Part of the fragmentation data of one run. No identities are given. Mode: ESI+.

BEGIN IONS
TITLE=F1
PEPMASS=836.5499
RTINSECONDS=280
337.265 100
792.559 26
338.268 23
793.562 13
794.567 7
836.551 5
522.280 5
480.322 4
421.247 3
339.271 3
END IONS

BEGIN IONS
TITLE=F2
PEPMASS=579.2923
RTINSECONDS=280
154.990 100
337.266 43
263.225 20
98.958 14
95.059 14
109.075 13
127.009 10
245.213 9
338.268 9
498.336 9
480.322 8
121.077 8
335.212 8
317.054 7
230.079 7
161.112 7
482.336 7
277.204 7
185.081 6
135.095 6
186.087 6
81.041 6
END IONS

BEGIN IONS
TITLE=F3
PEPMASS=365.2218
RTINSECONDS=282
365.221 100
195.081 27
333.193 15
363.206 3
315.182 3
196.085 2
334.201 2
139.090 1
113.070 1
346.228 1
215.160 1
END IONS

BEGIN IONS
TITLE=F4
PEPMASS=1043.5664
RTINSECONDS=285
337.265 100
522.280 52
504.269 21
338.268 20
263.224 18
523.284 14
417.235 14
106.024 12
350.261 9
154.989 8
505.273 7
260.040 6
173.002 5
245.213 5
88.011 4
264.229 4
339.271 4
418.238 3
END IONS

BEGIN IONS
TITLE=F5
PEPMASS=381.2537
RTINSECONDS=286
381.252 100
238.129 28
285.231 19
362.224 17
317.202 14
182.062 13
345.199 10
233.103 10
379.238 9
299.191 9
98.958 9
334.225 8
154.990 8
316.215 7
168.045 7
208.116 7
95.058 7
192.121 6
109.077 6
318.234 6
220.118 6
93.042 6
END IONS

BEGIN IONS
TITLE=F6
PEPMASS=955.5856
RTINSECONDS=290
337.265 100
478.289 91
520.337 54
479.292 26
542.320 26
460.278 25
338.269 21
521.340 18
184.055 15
104.081 13
483.244 8
306.268 7
543.323 7
461.279 6
369.187 6
417.234 6
480.295 5
663.415 5
216.049 4
263.223 4
522.340 4
293.201 4
END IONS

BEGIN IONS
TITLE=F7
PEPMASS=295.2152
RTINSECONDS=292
151.091 100
293.200 34
95.022 20
139.090 15
95.058 12
165.108 12
81.005 11
93.043 10
81.041 10
119.061 9
152.094 9
91.027 9
137.074 8
133.078 7
105.044 7
107.059 7
79.025 7
151.054 7
109.075 6
121.077 6
131.062 6
123.056 5
END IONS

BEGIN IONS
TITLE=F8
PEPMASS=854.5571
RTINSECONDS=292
542.320 100
483.245 72
543.323 31
104.081 31
484.249 16
337.265 10
365.222 6
544.327 5
771.466 3
END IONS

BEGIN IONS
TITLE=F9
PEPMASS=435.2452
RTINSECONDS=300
337.264 100
338.268 22
98.957 21
95.058 18
154.989 15
263.224 13
109.076 11
81.041 8
173.001 7
245.212 6
123.093 6
121.077 6
127.009 5
147.095 5
133.078 5
135.094 5
161.112 4
93.042 4
292.216 4
149.111 4
107.059 4
137.109 4
END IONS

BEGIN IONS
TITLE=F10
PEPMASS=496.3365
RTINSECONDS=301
184.055 100
104.081 25
496.337 15
124.976 7
337.265 7
185.058 6
478.324 6
86.068 5
313.264 5
154.989 5
236.134 4
END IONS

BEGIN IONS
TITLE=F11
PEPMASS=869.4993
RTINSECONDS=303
337.265 100
263.224 57
154.989 45
338.268 23
245.212 19
417.234 14
173.002 12
264.227 12
98.958 6
279.219 5
418.237 4
246.216 4
109.075 3
151.127 3
339.271 3
END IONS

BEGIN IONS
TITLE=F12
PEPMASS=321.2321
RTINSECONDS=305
179.124 100
123.056 46
321.232 37
265.167 34
180.128 10
109.039 9
221.138 8
135.058 7
303.221 5
266.170 4
95.059 4
137.073 4
124.060 3
193.140 3
END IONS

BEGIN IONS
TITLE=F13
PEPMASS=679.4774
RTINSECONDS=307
679.477 100
367.238 34
335.210 11
677.460 9
349.227 8
368.241 7
350.230 5
365.222 4
353.221 2
336.214 2
351.207 2
333.195 2
661.467 2
351.238 1
END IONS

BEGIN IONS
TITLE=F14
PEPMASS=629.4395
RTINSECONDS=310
335.210 100
369.187 19
336.214 19
351.176 14
333.170 9
627.392 5
317.199 5
370.192 4
339.181 4
337.218 3
END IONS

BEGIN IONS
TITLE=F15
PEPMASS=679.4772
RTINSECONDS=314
367.238 100
679.477 100
335.210 34
368.241 20
353.222 9
349.227 8
382.257 7
336.214 7
381.254 7
277.205 4
351.241 4
295.216 3
END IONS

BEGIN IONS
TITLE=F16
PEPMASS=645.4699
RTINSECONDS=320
351.242 100
352.245 21
349.226 14
317.199 13
353.221 12
335.211 12
277.204 7
319.216 5
347.209 4
350.229 4
295.215 4
333.195 4
346.197 3
345.196 3
END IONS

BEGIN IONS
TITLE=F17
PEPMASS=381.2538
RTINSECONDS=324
381.254 100
120.041 26
236.142 19
379.238 14
102.029 11
74.030 7
221.117 5
95.058 4
237.145 4
235.155 3
353.194 2
121.076 2
109.074 2
161.112 2
318.268 1
135.095 1
175.128 1
349.226 1
107.060 1
105.043 1
84.017 1
379.288 1
END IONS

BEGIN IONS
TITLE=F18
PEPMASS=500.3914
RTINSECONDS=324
236.134 100
500.391 87
482.378 18
237.137 13
497.292 6
144.078 5
121.042 4
247.191 4
483.385 4
498.322 4
498.293 3
165.070 3
97.074 3
498.362 3
END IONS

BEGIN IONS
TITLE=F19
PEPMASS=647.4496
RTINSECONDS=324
647.449 100
335.210 39
645.434 26
349.226 21
353.222 14
336.213 8
629.440 8
351.207 7
350.230 5
351.241 5
317.199 5
333.194 5
319.214 4
337.225 4
630.440 3
369.218 3
354.226 3
279.218 2
277.204 2
320.216 2
352.210 2
318.200 2
END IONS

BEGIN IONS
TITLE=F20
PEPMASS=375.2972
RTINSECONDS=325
375.297 100
249.150 67
250.157 67
235.134 46
251.164 39
209.115 31
223.132 29
157.080 29
195.099 23
236.140 17
234.124 15
211.132 15
208.108 14
207.100 13
221.116 12
197.115 12
222.125 8
69.040 7
183.097 7
210.122 7
252.168 7
237.148 6
END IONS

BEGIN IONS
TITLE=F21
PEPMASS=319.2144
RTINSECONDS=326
179.124 100
123.056 37
319.214 26
265.164 17
317.200 15
135.057 14
95.059 13
109.075 11
161.111 10
133.077 8
177.107 7
109.037 7
211.132 7
149.111 7
93.042 7
107.057 6
171.096 6
147.095 6
235.157 6
191.163 6
105.046 6
179.089 6
END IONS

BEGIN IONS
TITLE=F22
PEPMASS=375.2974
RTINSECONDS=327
375.299 100
249.149 78
250.156 78
235.134 57
251.164 52
236.140 34
209.115 32
157.080 32
221.116 25
223.132 24
197.113 23
195.100 20
207.101 20
234.126 19
208.109 15
211.132 15
373.228 14
183.099 12
109.075 12
219.099 11
196.103 11
169.082 10
END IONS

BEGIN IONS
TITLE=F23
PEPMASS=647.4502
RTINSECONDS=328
353.222 100
647.450 89
354.225 21
335.210 13
317.199 13
645.434 9
336.214 3
END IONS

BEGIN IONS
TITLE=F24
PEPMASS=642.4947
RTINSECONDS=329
353.222 100
277.204 85
295.215 35
161.112 26
179.124 25
151.090 23
278.207 18
317.198 15
335.210 14
163.092 14
195.120 14
99.054 13
259.192 10
149.111 9
133.078 9
171.083 8
135.094 7
349.226 7
95.058 7
177.108 7
296.219 7
241.181 7
END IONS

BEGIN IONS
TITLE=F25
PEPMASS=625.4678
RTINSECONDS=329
622.028 100
277.204 58
623.032 33
151.090 24
161.112 24
295.216 23
179.124 20
540.003 14
99.054 14
163.092 13
278.207 13
195.120 11
149.111 10
133.078 10
259.192 9
95.059 8
135.094 7
125.072 7
558.016 6
171.083 6
177.108 6
477.985 6
END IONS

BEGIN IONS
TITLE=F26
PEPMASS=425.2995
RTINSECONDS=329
425.299 100
379.291 91
407.288 65
409.305 64
237.149 63
253.144 61
145.081 60
227.128 59
159.096 56
199.131 55
209.116 54
197.115 54
391.292 52
157.081 48
173.077 44
107.060 42
211.131 42
255.161 40
239.164 39
183.099 38
283.157 37
83.057 36
END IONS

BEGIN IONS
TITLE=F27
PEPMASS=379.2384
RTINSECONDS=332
379.238 100
236.142 45
237.146 13
363.298 6
109.076 6
377.310 6
183.099 5
235.131 5
157.079 5
221.119 5
347.209 4
197.117 4
81.041 4
223.134 4
145.079 4
121.078 3
185.113 3
211.129 3
195.102 3
159.094 3
137.074 3
95.059 3
END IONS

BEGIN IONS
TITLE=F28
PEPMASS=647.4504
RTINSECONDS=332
647.450 100
335.210 57
353.221 44
645.435 42
279.220 18
297.232 13
336.214 11
354.225 9
351.206 9
333.196 9
337.225 8
317.200 7
133.063 6
319.215 4
89.032 4
280.223 4
277.204 3
298.235 3
261.209 3
627.424 3
177.093 3
629.438 3
END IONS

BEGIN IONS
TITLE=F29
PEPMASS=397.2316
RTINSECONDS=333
397.231 100
377.313 44
157.081 25
195.099 22
209.115 19
223.132 15
211.131 12
378.315 11
250.158 10
251.166 10
183.097 9
395.270 7
197.114 7
226.201 6
171.098 5
175.093 4
237.148 4
196.105 4
194.094 4
235.132 4
224.138 4
181.084 4
END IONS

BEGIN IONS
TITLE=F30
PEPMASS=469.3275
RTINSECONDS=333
233.139 100
285.173 25
234.142 16
147.095 11
451.317 10
135.094 10
187.130 10
121.077 9
469.327 8
145.079 8
177.145 7
215.127 6
217.143 6
107.059 6
119.061 5
286.175 5
125.072 5
327.222 5
161.112 5
109.076 5
133.078 4
149.075 4
END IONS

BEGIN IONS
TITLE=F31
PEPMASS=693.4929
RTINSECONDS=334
367.238 100
693.493 90
349.226 31
368.241 22
350.230 7
END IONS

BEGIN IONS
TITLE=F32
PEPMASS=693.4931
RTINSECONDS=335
367.238 100
693.493 67
349.226 33
368.241 23
350.230 7
249.132 3
END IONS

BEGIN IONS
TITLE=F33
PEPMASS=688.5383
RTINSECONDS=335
367.238 100
227.149 39
349.226 32
309.232 17
277.204 16
195.120 11
295.216 6
228.153 6
209.137 6
421.289 6
177.108 6
159.096 5
368.241 5
149.111 5
561.471 5
518.419 4
389.262 4
135.094 4
310.236 4
151.090 4
278.208 4
670.541 4
END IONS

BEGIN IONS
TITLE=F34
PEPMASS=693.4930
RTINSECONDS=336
367.238 100
693.492 77
349.226 32
368.242 22
690.560 8
350.230 7
249.133 3
END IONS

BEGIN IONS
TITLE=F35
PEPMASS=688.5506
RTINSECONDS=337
688.552 100
367.238 52
518.418 18
349.227 18
227.149 17
670.542 15
561.473 15
560.466 12
652.532 9
277.204 8
376.276 8
562.477 7
671.545 6
519.421 6
309.232 4
653.536 4
235.119 4
256.214 4
295.216 4
634.522 4
195.119 3
155.122 3
END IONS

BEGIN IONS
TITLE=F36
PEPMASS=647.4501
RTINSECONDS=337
647.449 100
335.210 23
645.434 13
353.221 12
336.213 5
317.199 4
351.206 4
354.225 3
333.194 3
90.027 2
337.224 2
629.438 2
627.421 2
346.234 2
352.278 2
345.231 2
277.206 2
644.429 1
318.202 1
295.214 1
351.244 1
263.224 1
END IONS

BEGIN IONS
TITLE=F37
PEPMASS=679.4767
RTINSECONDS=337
677.460 100
679.474 81
365.223 51
367.237 27
335.209 12
366.225 11
353.219 8
351.206 7
184.054 5
368.238 5
676.456 5
349.228 4
333.194 3
END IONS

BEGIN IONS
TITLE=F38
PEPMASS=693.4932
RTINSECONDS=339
693.493 100
690.568 97
367.237 96
691.570 55
349.227 33
368.242 23
563.488 20
520.435 16
672.559 15
691.468 12
691.442 12
378.291 10
521.439 10
562.479 10
673.559 9
350.227 9
564.492 8
654.545 7
655.550 6
425.208 6
277.204 5
295.176 4
END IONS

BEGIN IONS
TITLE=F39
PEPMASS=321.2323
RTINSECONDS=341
179.124 100
123.056 56
321.232 36
265.167 35
109.039 11
180.128 10
135.057 9
137.073 5
266.170 5
95.058 4
303.220 4
124.060 4
121.076 3
145.079 3
107.060 3
149.076 3
119.061 3
END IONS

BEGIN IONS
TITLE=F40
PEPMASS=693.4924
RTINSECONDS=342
693.491 100
367.237 99
691.369 45
690.563 27
691.474 25
349.227 24
368.241 23
661.467 12
277.205 12
353.222 8
691.569 8
365.222 8
690.428 6
195.082 5
381.251 5
563.487 5
317.199 5
363.245 4
562.478 4
366.221 4
195.120 4
350.237 4
END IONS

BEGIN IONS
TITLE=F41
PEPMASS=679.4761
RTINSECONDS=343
367.238 100
679.476 87
677.461 40
335.209 30
368.241 21
351.206 19
365.222 8
336.213 6
349.226 6
352.210 4
353.220 3
END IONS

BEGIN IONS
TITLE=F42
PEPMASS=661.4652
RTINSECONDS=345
661.465 100
367.238 52
335.210 51
659.449 30
349.226 25
317.199 20
365.222 16
336.213 12
368.241 11
350.228 6
333.195 6
318.202 5
245.137 4
366.225 3
351.234 2
319.213 2
315.221 2
249.131 2
347.211 2
658.400 2
337.219 2
329.237 2
END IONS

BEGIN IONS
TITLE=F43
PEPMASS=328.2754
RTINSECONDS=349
95.059 100
109.075 73
151.089 52
90.028 48
93.042 43
121.077 38
105.043 37
107.059 28
175.094 27
208.123 27
97.073 26
186.124 23
117.051 23
249.203 23
109.039 22
85.038 22
81.041 22
END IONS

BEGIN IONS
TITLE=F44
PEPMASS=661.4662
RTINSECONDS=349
367.238 100
661.466 80
368.241 21
317.199 9
659.450 6
335.210 5
END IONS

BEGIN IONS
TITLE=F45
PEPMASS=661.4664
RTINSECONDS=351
367.238 100
661.466 67
368.241 22
317.199 9
335.210 7
349.226 3
369.243 3
END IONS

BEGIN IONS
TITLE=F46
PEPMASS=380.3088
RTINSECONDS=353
157.080 100
378.316 59
159.096 48
158.084 43
118.062 32
72.051 21
160.100 20
377.313 17
95.058 13
109.076 12
149.110 11
107.059 10
253.178 10
171.097 9
142.055 9
81.041 9
252.172 8
69.040 7
197.115 7
93.042 7
143.062 7
121.078 6
END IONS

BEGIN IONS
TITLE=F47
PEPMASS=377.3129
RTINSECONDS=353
157.080 100
377.313 63
159.096 54
158.084 15
251.165 14
252.172 12
149.111 11
171.097 10
253.180 10
375.296 9
183.098 9
160.100 8
107.059 8
237.149 8
142.055 7
197.115 7
250.157 6
211.131 6
223.133 6
93.042 6
249.151 6
195.098 6
END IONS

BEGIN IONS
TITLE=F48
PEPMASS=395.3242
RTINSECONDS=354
249.150 100
157.080 92
375.297 92
250.157 78
251.165 78
235.133 65
209.115 63
195.099 51
211.131 46
223.132 45
197.114 33
183.098 27
234.125 25
69.040 23
376.302 23
159.097 21
207.101 20
236.138 20
222.123 20
221.117 20
185.114 20
253.181 19
END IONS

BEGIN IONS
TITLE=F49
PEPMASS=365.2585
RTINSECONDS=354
365.257 100
199.132 11
157.078 10
198.128 6
86.069 5
346.275 4
251.111 4
161.075 4
159.092 4
145.080 3
84.050 3
175.125 3
END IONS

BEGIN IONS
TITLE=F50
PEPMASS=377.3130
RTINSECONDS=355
157.081 100
375.296 97
249.149 71
250.158 69
377.314 58
159.096 47
251.164 41
223.131 33
209.116 32
195.099 30
235.132 29
211.129 21
252.170 19
221.117 18
158.086 18
181.082 18
234.124 17
183.096 13
236.142 12
222.123 12
208.107 12
149.111 11
END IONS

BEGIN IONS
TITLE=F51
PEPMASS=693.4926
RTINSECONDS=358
693.492 100
691.470 18
367.239 17
595.470 11
365.221 10
596.475 5
368.243 4
277.203 4
349.224 4
539.445 3
366.223 3
295.217 2
521.428 2
545.378 2
690.482 2
95.060 2
597.474 2
317.199 1
613.489 1
599.501 1
351.242 1
661.466 1
END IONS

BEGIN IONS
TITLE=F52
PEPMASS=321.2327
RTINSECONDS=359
179.124 100
321.232 24
123.056 22
180.128 12
265.167 9
109.040 8
135.058 6
193.140 4
95.058 4
303.221 3
END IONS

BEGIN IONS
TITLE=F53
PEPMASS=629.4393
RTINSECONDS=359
629.439 100
335.210 79
317.199 49
627.424 21
336.214 16
318.203 11
333.194 11
319.214 9
353.221 6
613.447 4
337.222 4
334.198 3
351.207 3
END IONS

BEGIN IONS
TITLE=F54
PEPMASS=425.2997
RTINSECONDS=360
120.056 100
166.066 49
189.075 12
284.210 12
425.300 11
423.292 8
147.094 7
376.276 7
266.197 7
123.093 7
93.043 6
121.061 6
197.116 6
81.041 6
121.075 6
407.284 6
394.325 6
133.078 6
95.058 6
135.094 5
213.113 5
169.081 5
END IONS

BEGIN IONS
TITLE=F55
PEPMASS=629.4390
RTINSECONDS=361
629.439 100
317.199 82
335.210 66
318.202 16
627.424 14
336.213 12
319.213 11
333.195 7
353.221 5
235.116 4
611.428 4
337.223 3
END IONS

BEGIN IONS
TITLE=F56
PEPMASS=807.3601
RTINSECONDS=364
359.138 100
247.080 92
471.194 50
807.360 45
135.019 32
583.250 22
360.142 20
184.054 16
695.305 14
248.084 13
472.195 12
584.253 7
146.960 6
696.308 6
623.502 4
805.539 4
361.144 3
747.495 3
END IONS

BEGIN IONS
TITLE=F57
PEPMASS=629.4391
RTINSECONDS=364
629.438 100
335.210 89
317.199 42
627.421 18
336.214 18
318.204 10
333.194 8
337.219 6
319.211 5
353.220 5
351.204 4
611.425 3
END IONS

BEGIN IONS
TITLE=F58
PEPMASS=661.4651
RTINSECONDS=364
661.465 100
367.238 47
335.210 28
659.450 27
351.241 26
349.227 17
368.240 13
365.221 12
333.196 7
317.199 6
352.245 4
336.213 4
350.232 4
279.218 3
366.225 3
315.185 3
658.434 2
337.225 2
627.423 2
628.423 2
641.441 2
277.206 2
END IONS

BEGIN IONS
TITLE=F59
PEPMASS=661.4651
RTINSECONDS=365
661.464 100
367.238 88
351.242 37
335.210 32
659.449 28
368.241 18
365.223 18
349.227 14
352.245 7
317.199 7
627.421 6
336.213 6
333.195 4
350.231 4
337.223 4
366.221 3
END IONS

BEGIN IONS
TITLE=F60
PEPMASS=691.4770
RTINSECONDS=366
365.222 100
691.476 66
366.224 23
349.227 18
367.237 10
689.496 5
350.229 5
688.485 5
END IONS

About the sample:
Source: Polyporus leptocephalus
Acquired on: impact HD
Study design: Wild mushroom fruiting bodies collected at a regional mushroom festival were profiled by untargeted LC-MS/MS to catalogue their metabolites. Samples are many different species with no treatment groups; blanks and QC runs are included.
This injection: extract: methanol; material: mushroom fruiting body tissue; setting: wild collected, mushroom festival, rural
Project: Mount Pisgah Mushrooms 2019 Samples
Accession: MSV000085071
